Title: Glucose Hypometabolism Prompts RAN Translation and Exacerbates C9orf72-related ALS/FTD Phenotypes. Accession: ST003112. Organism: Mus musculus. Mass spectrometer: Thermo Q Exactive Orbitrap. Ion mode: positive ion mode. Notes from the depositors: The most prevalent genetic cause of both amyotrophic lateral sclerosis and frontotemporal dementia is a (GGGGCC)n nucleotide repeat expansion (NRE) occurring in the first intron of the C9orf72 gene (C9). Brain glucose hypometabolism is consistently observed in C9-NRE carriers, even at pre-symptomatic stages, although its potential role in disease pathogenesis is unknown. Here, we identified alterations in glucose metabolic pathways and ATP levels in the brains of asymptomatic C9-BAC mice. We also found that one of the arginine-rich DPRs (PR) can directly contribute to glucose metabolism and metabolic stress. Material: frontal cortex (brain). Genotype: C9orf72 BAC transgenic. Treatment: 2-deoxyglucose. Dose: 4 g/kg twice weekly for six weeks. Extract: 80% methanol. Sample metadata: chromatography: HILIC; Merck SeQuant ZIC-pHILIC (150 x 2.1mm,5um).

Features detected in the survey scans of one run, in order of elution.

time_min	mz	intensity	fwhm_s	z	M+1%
11.15	238.091	7.7e4	10	-	-
11.15	405.197	7.3e4	11	-	-
11.15	320.090	6.9e4	6	-	-
11.15	332.077	6.8e4	22	-	-
11.15	186.123	6.3e4	11	-	-
11.15	127.050	5.7e4	15	-	-
11.15	153.065	5.3e4	10	-	-
11.15	123.091	3.3e4	9	-	-
11.15	224.185	3.2e4	10	-	-
11.17	637.155	4.4e5	13	1	25
11.17	332.067	2.2e5	22	-	-
11.17	513.137	1.7e5	14	-	-
11.17	335.062	1.3e5	6	-	-
11.17	108.080	1.1e5	13	-	-
11.17	454.147	6.6e4	11	-	-
11.17	261.154	6.2e4	9	-	-
11.19	74.096	4.2e5	20	-	-
11.19	175.071	4.1e5	8	-	-
11.19	384.149	1.3e5	11	-	-
11.19	234.144	6.9e4	8	-	-
11.19	97.076	4.3e4	9	-	-
11.19	289.162	3.4e4	7	-	-
11.21	247.093	3.2e5	25	-	-
11.21	110.071	2.6e5	33	-	-
11.21	249.107	1.7e5	11	-	-
11.21	128.107	1.2e5	18	-	-
11.21	110.060	1.1e5	31	-	-
11.21	104.072	5.2e4	9	-	-
11.23	206.151	4.4e5	21	2	42
11.23	298.955	1.3e5	12	-	-
11.23	124.039	1.1e5	7	-	-
11.25	352.053	1.5e5	6	-	-
11.27	282.117	2.2e5	11	-	-
11.27	232.081	2.1e5	5	-	-
11.27	345.104	1.5e5	7	-	-
11.27	214.098	1.4e5	11	-	-
11.27	227.033	1.4e5	9	-	-
11.27	80.049	1.3e5	18	-	-
11.27	394.148	1.3e5	15	-	-
11.27	268.060	1.2e5	13	-	-
11.27	347.049	5.3e4	18	-	-
11.29	170.042	2.4e5	14	-	-
11.29	85.028	2.0e5	9	-	-
11.29	159.112	1.4e5	429	-	-
11.29	191.102	1.3e5	12	-	-
11.31	125.071	4.7e5	50	-	-
11.31	347.227	2.0e5	12	-	-
11.31	114.127	1.4e5	5	-	-
11.31	479.130	1.3e5	8	-	-
11.31	103.062	1.2e5	9	-	-
11.33	359.147	3.0e5	20	-	-
11.33	131.047	2.7e5	13	-	-
11.33	333.059	2.6e5	11	-	-
11.33	192.023	2.3e5	13	-	-
11.33	130.043	2.3e5	12	-	-
11.33	75.031	1.4e5	9	-	-
11.33	536.163	6.4e4	9	-	-
11.35	130.053	3.9e5	16	-	-
11.35	226.037	1.6e5	8	-	-
11.35	653.230	1.3e5	6	-	-
11.35	172.152	1.3e5	389	-	-
11.35	480.112	1.2e5	8	-	-
11.35	136.112	6.8e4	11	-	-
11.35	293.083	4.3e4	11	-	-
11.35	74.023	3.3e4	5	-	-
11.37	148.096	2.0e5	21	-	-
11.37	136.075	1.0e5	11	-	-
11.37	297.107	4.4e4	14	-	-
11.39	451.166	2.0e5	12	-	-
11.39	508.109	9.3e4	7	-	-
11.39	345.083	7.8e4	8	-	-
11.39	173.091	7.6e4	165	-	-
11.39	351.138	7.1e4	9	-	-
11.39	383.038	6.8e4	9	-	-
11.39	329.155	3.8e4	9	-	-
11.41	511.095	3.6e5	11	1	20
11.41	204.086	3.6e5	12	-	-
11.41	279.154	3.4e5	24	-	-
11.41	522.201	2.8e5	15	1	21
11.41	527.157	2.4e5	18	1	31
11.41	652.227	2.2e5	11	-	-
11.41	326.094	1.7e5	13	-	-
11.41	162.082	1.3e5	6	-	-
11.41	98.060	9.2e4	12	-	-
11.41	155.081	9.0e4	370	-	-
11.41	340.027	8.3e4	11	-	-
11.41	213.123	7.3e4	8	-	-
11.41	82.048	6.9e4	4	-	-
11.43	185.091	2.3e5	9	-	-
11.43	185.164	1.6e5	393	-	-
11.43	148.014	1.3e5	5	-	-
11.43	158.117	1.2e5	370	-	-
11.43	212.149	8.1e4	8	-	-
11.43	112.112	6.1e4	5	-	-
11.43	175.107	5.9e4	9	-	-
11.43	309.128	5.9e4	7	-	-
11.43	360.149	3.7e4	13	-	-
11.45	133.073	1.0e5	35	-	-
11.45	163.072	7.9e4	4	-	-
11.45	291.154	7.5e4	7	-	-
11.45	305.116	5.9e4	9	-	-
11.45	182.031	5.6e4	13	-	-
11.47	218.124	1.7e5	11	-	-
11.47	323.100	1.7e5	25	-	-
11.47	251.069	1.2e5	21	-	-
11.47	306.129	1.1e5	13	-	-
11.47	163.053	9.2e4	63	-	-
11.47	206.047	7.5e4	7	-	-
11.47	120.055	7.0e4	256	-	-
11.47	342.069	6.7e4	5	-	-
11.47	142.086	6.7e4	20	-	-
11.47	248.096	5.9e4	9	-	-
11.47	520.181	5.7e4	8	-	-
11.47	288.073	4.9e4	7	-	-
11.48	74.023	3.9e5	5	-	-
11.48	345.139	1.5e5	14	-	-
11.48	178.008	1.3e5	9	-	-
11.48	199.180	1.1e5	19	-	-
11.48	261.143	1.1e5	13	-	-
11.48	460.191	8.8e4	11	-	-
11.48	559.093	8.5e4	11	-	-
11.48	204.134	7.6e4	13	-	-
11.48	319.044	6.3e4	6	-	-
11.48	94.052	5.7e4	13	-	-
11.50	306.074	3.3e5	28	-	-
11.50	134.039	3.0e5	5	-	-
11.50	406.144	2.7e5	9	1	18
11.50	318.201	2.3e5	12	1	13
11.50	232.139	2.1e5	15	-	-
11.50	308.071	1.9e5	19	-	-
11.50	273.118	1.6e5	12	-	-
11.50	281.097	1.2e5	12	-	-
11.50	158.080	9.9e4	26	-	-
11.50	218.113	7.7e4	13	-	-
11.50	139.050	7.0e4	12	-	-
11.50	138.091	6.6e4	9	-	-
11.50	400.145	6.0e4	9	-	-
11.50	790.101	6.0e4	7	-	-
11.50	292.113	5.5e4	6	-	-
11.52	177.032	1.2e5	22	-	-
11.52	327.007	1.2e5	13	-	-
11.52	184.064	1.1e5	12	-	-
11.52	166.097	1.1e5	369	-	-
11.52	201.086	9.1e4	7	-	-
11.52	119.089	8.8e4	365	-	-
11.52	254.044	7.0e4	12	-	-
11.52	126.102	6.9e4	8	-	-
11.52	440.132	6.4e4	7	-	-
11.52	260.095	6.2e4	8	-	-
11.52	270.155	3.2e4	9	-	-
11.52	342.139	3.0e4	11	-	-
11.52	127.061	2.8e4	9	-	-
11.54	135.041	3.1e5	11	-	-
11.54	638.211	9.7e4	6	-	-
11.54	213.093	8.5e4	31	-	-
11.54	281.073	5.8e4	8	-	-
11.54	172.132	4.9e4	8	-	-
11.54	277.102	3.9e4	7	-	-
11.56	392.128	2.1e5	8	-	-
11.56	229.227	2.1e5	434	-	-
11.56	267.081	1.5e5	6	-	-
11.56	115.050	1.1e5	13	-	-
11.56	431.071	8.9e4	11	-	-
11.56	314.073	6.3e4	11	-	-
11.56	322.069	4.6e4	9	-	-
11.56	198.087	4.4e4	11	-	-
11.56	124.999	2.6e4	8	-	-
11.58	259.091	3.8e5	13	-	-
11.58	289.149	3.2e5	14	-	-
11.58	244.057	1.3e5	12	-	-
11.58	190.976	1.1e5	10	-	-
11.58	306.940	9.2e4	6	-	-
11.58	134.053	8.9e4	13	-	-
11.58	284.958	8.6e4	5	-	-
11.58	323.029	7.1e4	7	-	-
11.58	156.026	6.5e4	8	-	-
11.58	502.155	5.9e4	5	-	-
11.58	324.013	5.8e4	7	-	-
11.58	323.001	5.5e4	11	-	-
11.58	304.174	5.3e4	5	-	-
11.58	213.086	5.0e4	15	-	-
11.58	180.086	3.8e4	6	-	-
11.60	285.118	3.3e5	14	-	-
11.60	234.146	3.2e5	13	-	-
11.60	298.100	2.5e5	13	-	-
11.60	111.055	2.3e5	375	-	-
11.60	277.115	2.2e5	9	-	-
11.60	112.999	2.2e5	12	-	-
11.60	195.122	2.1e5	90	-	-
11.60	275.134	1.9e5	17	-	-
11.60	288.118	1.9e5	15	-	-
11.60	198.096	1.5e5	12	-	-
11.60	454.147	1.1e5	13	-	-
11.60	247.047	9.3e4	19	-	-
11.60	356.031	7.5e4	5	-	-
11.60	259.112	7.1e4	35	-	-
11.60	169.079	7.1e4	360	-	-
11.60	213.159	6.8e4	8	-	-
11.60	134.058	5.0e4	9	-	-
11.60	141.102	2.5e4	11	-	-
11.62	308.108	1.8e5	15	-	-
11.62	242.062	1.4e5	11	-	-
11.62	203.052	1.4e5	11	-	-
11.62	444.236	1.2e5	13	-	-
11.62	84.080	9.5e4	13	-	-
11.62	308.066	8.2e4	18	-	-
11.62	487.204	7.3e4	7	-	-
11.62	143.081	7.0e4	362	-	-
11.62	162.021	6.9e4	19	-	-
11.62	97.039	6.6e4	20	-	-
11.62	176.102	6.1e4	14	-	-
11.62	304.149	5.9e4	10	-	-
11.62	147.112	4.5e4	17	-	-
11.64	297.033	4.0e5	8	-	-
11.64	422.104	3.0e5	8	1	19
11.64	241.030	2.0e5	14	-	-
11.64	244.078	1.3e5	11	-	-
11.64	234.096	1.3e5	8	-	-
11.64	154.026	1.0e5	13	-	-
11.64	276.138	7.5e4	7	-	-
11.64	174.076	5.7e4	46	-	-
11.64	173.128	5.4e4	18	-	-
11.64	134.071	4.8e4	22	-	-
11.64	340.027	4.4e4	10	-	-
11.64	181.096	4.1e4	13	-	-
11.64	311.097	3.8e4	18	-	-
11.64	320.064	3.8e4	10	-	-
11.66	303.129	3.7e5	14	1	15
11.66	132.082	6.1e4	28	-	-
11.66	159.076	5.4e4	23	-	-
11.66	194.102	5.1e4	17	-	-
11.66	125.107	5.0e4	369	-	-
11.66	128.081	4.8e4	32	-	-
11.68	233.076	4.1e5	11	-	-
11.68	332.155	3.8e5	12	1	15
11.68	276.154	3.5e5	12	-	-
11.68	219.097	2.4e5	21	-	-
11.68	255.058	2.3e5	8	-	-
11.68	247.139	1.8e5	8	-	-
11.68	323.109	1.2e5	7	-	-
11.68	151.086	1.1e5	28	-	-
11.68	261.107	9.6e4	6	-	-
11.68	438.052	9.0e4	7	-	-
11.68	167.081	8.5e4	356	-	-
11.68	233.914	7.9e4	22	-	-
11.68	235.912	7.3e4	21	-	-
11.68	150.054	6.9e4	46	-	-
11.68	142.049	5.9e4	12	-	-
11.68	89.071	5.7e4	35	-	-
11.68	271.032	5.1e4	7	-	-
11.68	134.081	5.0e4	23	-	-
11.68	442.183	4.4e4	12	-	-
11.70	416.070	4.5e5	10	-	-
11.70	470.142	2.5e5	25	1	22
11.70	249.107	2.2e5	11	-	-
11.70	142.019	1.6e5	12	-	-
11.70	337.123	9.2e4	6	-	-
11.70	292.102	8.6e4	36	-	-
11.70	261.193	7.0e4	14	-	-
11.70	147.070	4.2e4	10	-	-
11.70	178.071	4.0e4	8	-	-
11.72	172.060	3.7e5	13	-	-
11.72	557.089	1.3e5	7	-	-
11.72	258.144	8.3e4	11	-	-
11.72	156.138	6.6e4	368	-	-
11.72	132.071	6.6e4	17	-	-
11.72	285.068	6.4e4	10	-	-
11.72	248.169	6.3e4	180	-	-
11.72	145.097	5.6e4	247	-	-
11.72	231.133	3.4e4	21	-	-
11.72	253.179	3.3e4	21	-	-
11.74	142.020	2.6e5	13	-	-
11.74	228.026	2.1e5	10	-	-
11.74	449.108	1.2e5	15	-	-
11.74	331.089	9.9e4	8	-	-
11.74	446.045	9.2e4	11	-	-
11.74	698.107	5.2e4	5	-	-
11.74	520.180	5.2e4	18	-	-
11.74	313.113	4.7e4	8	-	-
11.74	252.143	4.7e4	34	-	-
11.74	290.268	4.2e4	37	-	-
11.74	179.127	3.1e4	13	-	-
11.74	153.077	2.6e4	12	-	-
11.76	205.034	4.0e5	15	-	-
11.76	565.082	2.5e5	8	-	-
11.76	250.050	1.7e5	12	-	-
11.76	343.011	1.4e5	11	-	-
11.76	706.100	7.7e4	7	-	-
11.76	325.091	7.3e4	11	-	-
11.76	328.124	6.8e4	18	-	-
11.76	466.019	6.2e4	7	-	-
11.76	165.113	4.7e4	277	-	-
11.76	262.025	4.6e4	7	-	-
11.76	590.126	3.5e4	9	-	-
11.76	257.089	3.2e4	6	-	-
11.76	241.985	3.0e4	7	-	-
11.78	112.087	4.3e5	87	-	-
11.78	353.113	4.0e5	12	1	10
11.78	559.156	3.1e5	13	1	26
11.78	305.026	2.5e5	12	-	-
11.78	183.052	1.7e5	11	-	-
11.78	143.023	1.6e5	12	-	-
11.78	263.086	1.2e5	13	-	-
11.78	207.158	6.3e4	37	-	-
11.78	179.982	6.1e4	13	-	-
11.78	249.144	5.9e4	11	-	-
11.78	198.167	5.6e4	360	-	-
11.78	315.157	5.5e4	15	-	-
11.78	508.169	4.9e4	19	-	-
11.78	377.176	4.9e4	11	-	-
11.78	170.081	4.8e4	12	-	-
11.78	304.174	4.7e4	104	-	-
11.78	119.060	4.2e4	31	-	-
11.78	423.139	3.8e4	6	-	-
11.78	270.147	3.6e4	10	-	-
11.78	847.117	3.6e4	5	-	-
11.78	150.091	2.8e4	11	-	-
11.78	96.063	2.5e4	10	-	-
11.80	380.122	2.0e5	12	-	-
11.80	290.145	1.6e5	10	-	-
11.80	162.112	6.9e4	28	-	-
11.80	204.122	5.4e4	267	-	-
11.80	127.061	5.0e4	98	-	-
11.80	102.066	4.6e4	187	-	-
11.80	123.091	4.2e4	28	-	-
11.80	309.164	3.8e4	8	-	-
11.80	154.049	3.2e4	23	-	-
11.82	268.102	4.2e5	27	1	10
11.82	102.091	1.7e5	41	-	-
11.82	335.134	7.1e4	29	-	-
11.82	186.185	6.7e4	360	-	-
11.82	145.985	6.6e4	35	-	-
11.82	212.105	6.0e4	7	-	-
11.82	177.086	5.7e4	28	-	-
11.82	117.065	5.0e4	242	-	-
11.82	124.112	4.6e4	28	-	-
11.82	187.107	4.1e4	47	-	-
11.82	270.155	3.9e4	17	-	-
11.82	224.185	3.9e4	17	-	-
11.82	120.966	3.8e4	17	-	-
11.82	185.990	3.7e4	15	-	-
11.82	186.033	3.7e4	22	-	-
11.82	331.001	3.4e4	19	-	-
11.82	161.117	3.3e4	13	-	-
11.82	248.031	3.2e4	11	-	-
11.82	136.087	3.1e4	11	-	-
11.82	195.087	2.8e4	21	-	-
11.84	302.062	4.4e5	15	-	-
11.84	562.093	1.3e5	11	-	-
11.84	654.081	6.3e4	7	-	-
11.84	126.066	5.6e4	362	-	-
11.84	202.107	2.5e4	7	-	-
11.86	260.052	2.3e5	12	-	-
11.86	513.063	1.5e5	9	-	-
11.86	394.026	8.4e4	12	-	-
11.86	443.081	7.2e4	17	-	-
11.86	319.160	6.5e4	18	-	-
11.86	142.017	5.9e4	15	-	-
11.86	247.057	3.3e4	7	-	-
11.86	164.081	3.2e4	17	-	-
11.86	152.099	2.9e4	11	-	-
11.86	147.055	2.7e4	7	-	-
11.89	314.039	3.6e5	11	-	-
11.89	252.072	3.1e5	11	-	-
11.89	372.044	2.7e5	10	-	-
11.89	176.066	2.6e5	10	-	-
11.89	162.123	9.2e4	21	-	-
11.89	455.057	9.0e4	10	-	-
11.89	206.077	6.5e4	48	-	-
11.89	212.086	4.4e4	13	-	-
11.89	535.045	4.1e4	6	-	-
11.89	97.028	3.6e4	7	-	-
11.89	392.286	3.2e4	6	-	-
11.89	108.068	3.1e4	13	-	-
11.89	131.117	3.0e4	5	-	-
11.89	175.082	2.9e4	7	-	-
11.91	248.052	3.1e5	11	-	-
11.91	190.047	2.9e5	11	-	-
11.91	116.010	2.7e5	17	-	-
11.91	214.047	1.9e5	11	-	-
11.91	274.067	1.7e5	11	-	-
11.91	115.039	7.4e4	11	-	-
11.91	150.076	5.9e4	10	-	-
11.91	133.049	5.6e4	9	-	-
11.91	364.062	4.4e4	9	-	-
11.91	210.169	4.4e4	30	-	-
11.91	303.066	4.2e4	12	-	-
11.91	319.089	4.0e4	10	-	-
11.91	230.139	3.0e4	11	-	-
11.93	202.070	3.6e5	10	1	7
11.93	98.984	3.4e5	12	-	-
11.93	250.997	9.9e4	13	-	-
11.93	345.033	6.0e4	6	-	-
11.93	133.075	5.6e4	16	-	-
11.93	440.132	4.3e4	6	-	-
11.93	156.065	4.1e4	24	-	-
11.95	284.052	1.9e5	15	-	-
11.95	306.057	7.2e4	11	-	-
11.95	262.091	7.2e4	19	-	-
11.95	336.021	7.0e4	10	-	-
